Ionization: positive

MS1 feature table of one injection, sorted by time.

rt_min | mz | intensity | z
15.87 | 536.518 | 3.7e1 | -
15.87 | 588.551 | 3.6e1 | -
15.87 | 596.598 | 3.5e1 | -
15.87 | 581.577 | 2.6e1 | -
15.87 | 549.526 | 1.9e1 | -
15.87 | 241.888 | 1.2e1 | -
15.87 | 137.963 | 8.1e0 | -
15.88 | 141.986 | 3.6e1 | -
15.88 | 662.652 | 2.6e1 | -
15.88 | 100.013 | 2.6e1 | -
15.88 | 619.592 | 2.4e1 | -
15.88 | 674.650 | 2.4e1 | -
15.88 | 245.883 | 2.1e1 | -
15.88 | 140.967 | 1.3e1 | -
15.88 | 466.417 | 1.3e1 | -
15.88 | 575.423 | 1.0e1 | -
15.88 | 102.508 | 8.2e0 | -
15.89 | 140.997 | 3.9e1 | -
15.89 | 510.508 | 2.9e1 | -
15.89 | 539.534 | 2.3e1 | -
15.89 | 626.564 | 1.5e1 | -
15.89 | 363.260 | 9.1e0 | -
15.90 | 562.537 | 3.8e1 | -
15.90 | 646.631 | 2.4e1 | -
15.90 | 628.574 | 2.2e1 | -
15.90 | 556.567 | 2.1e1 | -
15.90 | 115.963 | 1.6e1 | -
15.90 | 663.492 | 1.3e1 | -
15.90 | 679.692 | 1.2e1 | -
15.91 | 223.993 | 3.9e1 | -
15.91 | 145.959 | 2.5e1 | -
15.91 | 395.213 | 1.9e1 | -
15.91 | 506.464 | 1.6e1 | -
15.91 | 648.642 | 3.2e1 | -
15.91 | 660.643 | 2.9e1 | -
15.91 | 595.591 | 2.6e1 | -
15.91 | 813.495 | 2.3e1 | -
15.91 | 541.545 | 1.4e1 | -
15.91 | 443.330 | 9.1e0 | -
15.92 | 577.550 | 2.7e1 | -
15.92 | 526.514 | 2.5e1 | -
15.92 | 520.483 | 2.2e1 | -
15.93 | 554.556 | 3.9e1 | -
15.93 | 574.541 | 3.6e1 | -
15.94 | 702.680 | 2.3e1 | -
15.94 | 647.628 | 1.9e1 | -
15.94 | 142.992 | 1.7e1 | -
15.94 | 101.009 | 1.6e1 | -
15.95 | 632.622 | 3.7e1 | -
15.95 | 536.509 | 2.8e1 | -
15.95 | 591.549 | 2.3e1 | -
15.96 | 146.980 | 3.3e1 | -
15.96 | 496.482 | 2.5e1 | -
15.97 | 596.609 | 3.5e1 | -
15.97 | 512.530 | 2.3e1 | -
15.97 | 102.075 | 8.1e0 | -
15.97 | 140.993 | 3.6e1 | -
15.97 | 646.622 | 3.4e1 | -
15.97 | 186.979 | 3.3e1 | -
15.97 | 223.988 | 2.8e1 | -
15.97 | 182.193 | 2.2e1 | -
15.97 | 645.611 | 2.2e1 | -
15.97 | 101.508 | 1.8e1 | -
15.97 | 115.967 | 1.5e1 | -
15.98 | 553.540 | 2.3e1 | -
15.98 | 525.515 | 2.1e1 | -
15.98 | 498.501 | 1.9e1 | -
15.98 | 511.494 | 1.3e1 | -
15.98 | 730.733 | 9.1e0 | -
15.98 | 331.216 | 6.1e0 | -
15.99 | 617.426 | 3.4e1 | -
15.99 | 560.524 | 2.8e1 | -
15.99 | 284.916 | 2.4e1 | -
15.99 | 553.550 | 2.4e1 | -
15.99 | 633.420 | 1.8e1 | -
16.00 | 582.598 | 3.9e1 | -
16.00 | 638.655 | 3.0e1 | -
16.00 | 707.482 | 9.1e0 | -
16.01 | 510.487 | 2.9e1 | -
16.02 | 538.528 | 3.5e1 | -
16.02 | 632.603 | 3.2e1 | -
16.02 | 676.667 | 3.1e1 | -
16.02 | 522.501 | 3.0e1 | -
16.02 | 602.572 | 2.9e1 | -
16.02 | 591.557 | 2.6e1 | -
16.02 | 145.962 | 2.3e1 | -
16.02 | 736.627 | 6.2e0 | -
16.02 | 293.290 | 2.2e1 | -
16.02 | 511.506 | 1.7e1 | -
16.02 | 586.538 | 1.7e1 | -
16.03 | 620.605 | 3.8e1 | -
16.03 | 630.605 | 3.4e1 | -
16.03 | 658.622 | 2.6e1 | 1
16.03 | 273.171 | 2.6e1 | -
16.03 | 927.245 | 2.5e1 | -
16.03 | 656.615 | 2.0e1 | -
16.03 | 672.646 | 1.7e1 | -
16.03 | 157.089 | 1.6e1 | -
16.04 | 632.616 | 3.8e1 | -
16.04 | 560.511 | 3.0e1 | -
16.04 | 688.667 | 1.7e1 | -
16.04 | 659.662 | 1.6e1 | -
16.05 | 406.337 | 3.1e1 | -
16.05 | 644.601 | 2.4e1 | -
16.05 | 561.516 | 2.0e1 | -
16.05 | 715.175 | 1.5e1 | -
16.06 | 634.619 | 3.9e1 | -
16.06 | 624.632 | 3.7e1 | -
16.06 | 616.582 | 3.1e1 | -
16.06 | 581.576 | 3.1e1 | -
16.06 | 510.507 | 2.5e1 | -
16.06 | 100.013 | 1.9e1 | -
16.06 | 704.704 | 1.8e1 | -
16.06 | 546.492 | 1.6e1 | -
16.06 | 675.666 | 1.3e1 | -
16.06 | 110.016 | 1.0e1 | -
16.06 | 115.965 | 1.0e1 | -
16.07 | 582.588 | 4.0e1 | -
16.07 | 650.660 | 3.6e1 | -
16.07 | 526.529 | 2.8e1 | -
16.07 | 165.990 | 1.1e1 | -
16.08 | 112.520 | 2.7e1 | -
16.08 | 603.558 | 1.9e1 | -
16.08 | 487.368 | 1.3e1 | -
16.08 | 660.642 | 2.5e1 | -
16.08 | 619.601 | 2.4e1 | -
16.08 | 537.513 | 2.1e1 | -
16.08 | 521.494 | 1.2e1 | -
16.09 | 565.555 | 2.7e1 | -
16.09 | 586.523 | 2.6e1 | -
16.09 | 601.549 | 1.8e1 | -
16.10 | 628.579 | 2.4e1 | -
16.11 | 568.584 | 3.6e1 | -
16.11 | 562.537 | 3.5e1 | -
16.11 | 607.595 | 3.5e1 | -
16.11 | 102.130 | 3.2e1 | -
16.11 | 103.960 | 2.5e1 | -
16.12 | 595.609 | 2.8e1 | -
16.12 | 520.484 | 2.6e1 | -
16.12 | 937.575 | 1.9e1 | -
16.12 | 101.507 | 1.3e1 | -
16.12 | 609.474 | 7.1e0 | -
16.13 | 638.648 | 3.0e1 | -
16.13 | 676.682 | 2.6e1 | -
16.13 | 512.520 | 2.2e1 | -
16.13 | 518.471 | 1.1e1 | -
16.13 | 576.555 | 4.2e1 | -
16.13 | 630.597 | 3.7e1 | -
16.13 | 670.626 | 2.5e1 | -
16.13 | 182.192 | 2.2e1 | -
16.13 | 546.497 | 2.2e1 | -
16.13 | 672.634 | 2.0e1 | -
16.13 | 611.652 | 1.6e1 | -
16.13 | 527.524 | 1.2e1 | -
16.14 | 636.642 | 3.7e1 | 1
16.14 | 140.995 | 2.9e1 | -
16.14 | 621.623 | 2.5e1 | -
16.14 | 643.579 | 2.3e1 | -
16.14 | 649.629 | 1.9e1 | -
16.15 | 588.548 | 3.6e1 | -
16.15 | 662.651 | 2.8e1 | -
16.15 | 413.280 | 2.2e1 | -
16.15 | 718.690 | 1.4e1 | -
16.15 | 517.436 | 1.1e1 | -
16.16 | 560.517 | 2.8e1 | -
16.16 | 690.682 | 2.2e1 | -
16.16 | 112.517 | 2.2e1 | -
16.16 | 688.679 | 2.0e1 | -
16.16 | 549.513 | 1.8e1 | -
16.16 | 572.510 | 1.6e1 | -
16.16 | 170.096 | 1.2e1 | -
16.17 | 170.101 | 1.3e1 | -
16.18 | 616.574 | 3.0e1 | -
16.18 | 563.534 | 2.6e1 | -
16.18 | 273.172 | 2.2e1 | -
16.18 | 182.195 | 2.1e1 | -
16.18 | 570.589 | 2.0e1 | -
16.18 | 583.589 | 2.0e1 | -
16.18 | 112.089 | 1.8e1 | -
16.18 | 503.445 | 6.1e0 | -
16.19 | 618.586 | 3.5e1 | -
16.19 | 534.506 | 2.3e1 | -
16.19 | 732.707 | 1.6e1 | -
16.19 | 586.553 | 1.5e1 | -
16.19 | 602.561 | 3.6e1 | -
16.19 | 111.519 | 3.0e1 | -
16.19 | 617.574 | 2.5e1 | -
16.19 | 692.701 | 2.2e1 | -
16.19 | 487.369 | 1.5e1 | -
16.19 | 105.958 | 1.2e1 | -
16.19 | 545.474 | 1.0e1 | -
16.20 | 597.598 | 2.1e1 | -
16.20 | 171.155 | 8.1e0 | -
16.21 | 538.538 | 3.0e1 | -
16.21 | 510.498 | 2.4e1 | -
16.21 | 561.532 | 1.9e1 | -
16.21 | 523.501 | 1.3e1 | -
16.22 | 182.961 | 2.5e1 | -
16.22 | 643.588 | 2.1e1 | -
16.22 | 485.487 | 6.1e0 | -
16.23 | 140.999 | 3.5e1 | -
16.23 | 567.546 | 2.8e1 | -
16.23 | 113.015 | 1.6e1 | -
16.23 | 136.023 | 1.4e1 | -
16.23 | 635.649 | 1.4e1 | -
16.23 | 157.088 | 1.3e1 | -
16.23 | 619.423 | 1.2e1 | -
16.23 | 149.026 | 1.0e1 | -
16.24 | 568.581 | 3.6e1 | -
16.24 | 715.191 | 1.8e1 | -
16.24 | 546.511 | 1.8e1 | -
16.24 | 399.314 | 1.8e1 | -
16.24 | 514.534 | 1.2e1 | -
16.24 | 742.737 | 9.2e0 | -
16.24 | 659.477 | 8.0e0 | -
16.24 | 101.964 | 5.1e0 | -
16.24 | 662.665 | 3.6e1 | -
16.24 | 631.585 | 2.4e1 | -
16.24 | 584.594 | 1.7e1 | -
16.25 | 506.468 | 1.4e1 | -
16.26 | 146.980 | 4.0e1 | -
16.26 | 540.547 | 3.4e1 | -
16.26 | 562.534 | 3.3e1 | -
16.26 | 619.604 | 2.5e1 | -
16.27 | 635.621 | 2.4e1 | -
16.27 | 652.671 | 2.1e1 | -
16.27 | 692.717 | 2.0e1 | -
16.27 | 437.363 | 5.4e0 | -
16.28 | 606.589 | 3.9e1 | -
16.28 | 605.570 | 2.6e1 | -
16.28 | 690.687 | 2.3e1 | -
16.28 | 680.747 | 1.1e1 | -
16.28 | 478.440 | 8.1e0 | -
16.29 | 610.615 | 3.3e1 | -
16.29 | 596.614 | 3.0e1 | -
16.29 | 678.684 | 2.9e1 | -
16.29 | 223.990 | 2.2e1 | -
16.29 | 284.925 | 1.4e1 | -
16.29 | 147.936 | 1.2e1 | -
16.29 | 671.612 | 1.2e1 | -
16.30 | 632.612 | 3.8e1 | -
16.30 | 526.534 | 2.8e1 | -
16.30 | 565.552 | 2.1e1 | -
16.30 | 528.548 | 1.3e1 | -
16.30 | 527.426 | 1.2e1 | -
16.30 | 728.732 | 1.0e1 | -
16.30 | 622.618 | 4.2e1 | 1
16.30 | 578.569 | 4.1e1 | -
16.30 | 577.547 | 2.3e1 | -
16.30 | 102.079 | 1.5e1 | -
16.30 | 519.453 | 1.4e1 | -
16.30 | 110.014 | 9.1e0 | -
16.30 | 928.279 | 8.1e0 | -
16.30 | 138.972 | 7.1e0 | -
16.30 | 707.537 | 6.1e0 | -
16.31 | 538.540 | 3.1e1 | -
16.31 | 182.966 | 2.6e1 | -
16.31 | 539.533 | 2.3e1 | -
16.31 | 927.246 | 2.0e1 | -
16.31 | 629.579 | 1.9e1 | -
16.31 | 393.296 | 6.9e0 | -
16.32 | 576.555 | 3.6e1 | -
16.32 | 512.526 | 2.7e1 | -
16.32 | 537.515 | 2.4e1 | -
16.32 | 591.543 | 2.1e1 | -
16.32 | 186.984 | 1.8e1 | -
16.32 | 688.684 | 1.5e1 | -
16.32 | 145.956 | 1.5e1 | -
16.32 | 528.562 | 1.4e1 | -
16.33 | 552.552 | 3.8e1 | -
16.33 | 524.523 | 3.1e1 | -
16.33 | 615.541 | 2.3e1 | -
16.33 | 599.531 | 1.5e1 | -
16.33 | 719.713 | 9.3e0 | -
16.33 | 115.963 | 6.6e0 | -
16.34 | 273.172 | 2.9e1 | -
16.34 | 241.889 | 1.1e1 | -
16.34 | 337.315 | 6.4e0 | -
16.35 | 564.546 | 3.9e1 | -
16.35 | 590.555 | 3.6e1 | -
16.35 | 550.533 | 3.5e1 | -
16.35 | 143.961 | 3.1e1 | -
16.35 | 588.550 | 2.8e1 | -
16.35 | 638.644 | 2.8e1 | -
16.35 | 546.504 | 1.9e1 | -
16.35 | 613.522 | 1.2e1 | -
16.35 | 725.692 | 7.1e0 | -
16.35 | 129.990 | 6.1e0 | -
16.35 | 114.017 | 5.1e0 | -
16.35 | 141.966 | 3.0e1 | -
16.35 | 715.192 | 1.9e1 | -
16.35 | 111.519 | 1.8e1 | -
16.35 | 217.109 | 1.8e1 | -
16.35 | 102.074 | 1.7e1 | -
16.35 | 487.367 | 1.7e1 | -
16.35 | 124.083 | 9.1e0 | -
16.36 | 102.128 | 3.7e1 | -
16.36 | 596.608 | 3.6e1 | -
16.36 | 646.618 | 3.0e1 | -
16.36 | 574.533 | 2.5e1 | -
16.36 | 600.535 | 2.4e1 | -
16.36 | 522.507 | 2.2e1 | -
16.36 | 525.513 | 2.1e1 | -
16.37 | 622.626 | 4.2e1 | -
16.37 | 595.581 | 2.7e1 | -
16.37 | 633.616 | 2.4e1 | -
16.37 | 140.993 | 1.9e1 | -
16.37 | 702.681 | 1.8e1 | -
16.37 | 112.085 | 1.2e1 | -
16.37 | 619.453 | 1.1e1 | -
16.38 | 182.192 | 2.2e1 | -
16.39 | 636.635 | 3.9e1 | -
16.39 | 647.623 | 2.2e1 | -
16.39 | 611.637 | 2.2e1 | -
16.39 | 676.657 | 1.9e1 | -
16.39 | 643.596 | 1.7e1 | -
16.39 | 544.497 | 1.4e1 | -
16.39 | 684.628 | 1.3e1 | -
16.40 | 592.570 | 4.2e1 | -
16.40 | 604.577 | 4.1e1 | -
16.40 | 576.531 | 3.5e1 | -
16.40 | 553.550 | 2.3e1 | -
16.40 | 199.180 | 8.1e0 | -
16.40 | 397.295 | 5.1e0 | -
16.41 | 556.581 | 1.5e1 | -
16.41 | 586.532 | 1.5e1 | -
16.41 | 136.023 | 1.4e1 | -
16.41 | 514.488 | 1.4e1 | -
16.41 | 564.551 | 3.0e1 | -
16.41 | 609.617 | 2.2e1 | -
16.41 | 731.688 | 1.3e1 | -
16.41 | 625.540 | 1.1e1 | -
16.41 | 494.817 | 1.0e1 | -
16.42 | 590.561 | 3.4e1 | -
16.42 | 664.669 | 2.5e1 | -
16.42 | 535.491 | 2.1e1 | -
16.42 | 510.512 | 1.5e1 | -
16.43 | 677.663 | 2.0e1 | -
16.43 | 170.097 | 1.7e1 | -
16.43 | 149.938 | 1.0e1 | -
16.43 | 486.495 | 9.3e0 | -
16.43 | 949.230 | 4.2e0 | -
16.44 | 139.990 | 3.4e1 | -
16.44 | 551.535 | 2.8e1 | -
16.44 | 563.513 | 2.5e1 | -
16.44 | 665.667 | 1.8e1 | -
16.44 | 113.014 | 1.3e1 | -
16.44 | 705.684 | 1.0e1 | -
16.44 | 616.145 | 7.1e0 | -
16.45 | 618.600 | 3.8e1 | -
16.45 | 540.550 | 2.1e1 | -
16.45 | 730.719 | 1.2e1 | -
16.45 | 105.954 | 1.2e1 | -
16.45 | 655.555 | 1.0e1 | -
16.46 | 596.614 | 3.2e1 | -
16.46 | 147.938 | 1.8e1 | -
16.46 | 583.584 | 1.8e1 | -
16.46 | 598.514 | 1.6e1 | -
16.46 | 663.645 | 1.4e1 | -
16.46 | 705.684 | 1.0e1 | -
16.46 | 331.215 | 1.0e1 | -
16.46 | 566.557 | 3.8e1 | -
16.46 | 588.561 | 2.7e1 | -
16.46 | 102.081 | 1.7e1 | -
16.46 | 149.027 | 1.0e1 | -
16.46 | 572.524 | 1.0e1 | -
16.46 | 736.749 | 8.1e0 | -
16.46 | 185.122 | 7.1e0 | -
16.47 | 625.214 | 2.8e1 | -
16.47 | 494.471 | 1.3e1 | -
16.47 | 626.563 | 1.2e1 | -
16.47 | 509.470 | 1.0e1 | -
16.48 | 578.563 | 3.8e1 | -
16.48 | 686.651 | 1.7e1 | -
16.48 | 399.302 | 1.6e1 | -
16.48 | 355.289 | 1.6e1 | -
16.48 | 641.554 | 1.2e1 | -
16.48 | 223.988 | 9.1e0 | -
16.49 | 182.191 | 3.0e1 | -
16.49 | 522.509 | 2.4e1 | -
16.49 | 548.516 | 2.3e1 | -
16.49 | 625.643 | 1.5e1 | -
16.49 | 571.481 | 1.0e1 | -
16.49 | 112.519 | 6.1e0 | -
16.50 | 512.511 | 2.6e1 | -
16.50 | 217.108 | 2.2e1 | -
16.50 | 586.530 | 1.6e1 | -
16.50 | 555.575 | 1.5e1 | -
16.50 | 645.627 | 1.4e1 | -
16.50 | 506.465 | 1.1e1 | -
16.51 | 610.635 | 2.9e1 | -
16.51 | 660.629 | 2.5e1 | -
16.51 | 124.089 | 1.8e1 | -
16.51 | 535.504 | 1.6e1 | -
16.51 | 102.078 | 1.4e1 | -
16.51 | 624.201 | 4.1e1 | -
16.51 | 538.523 | 3.2e1 | -
16.51 | 650.651 | 3.0e1 | -
16.51 | 100.015 | 8.1e0 | -
16.52 | 622.625 | 3.4e1 | -
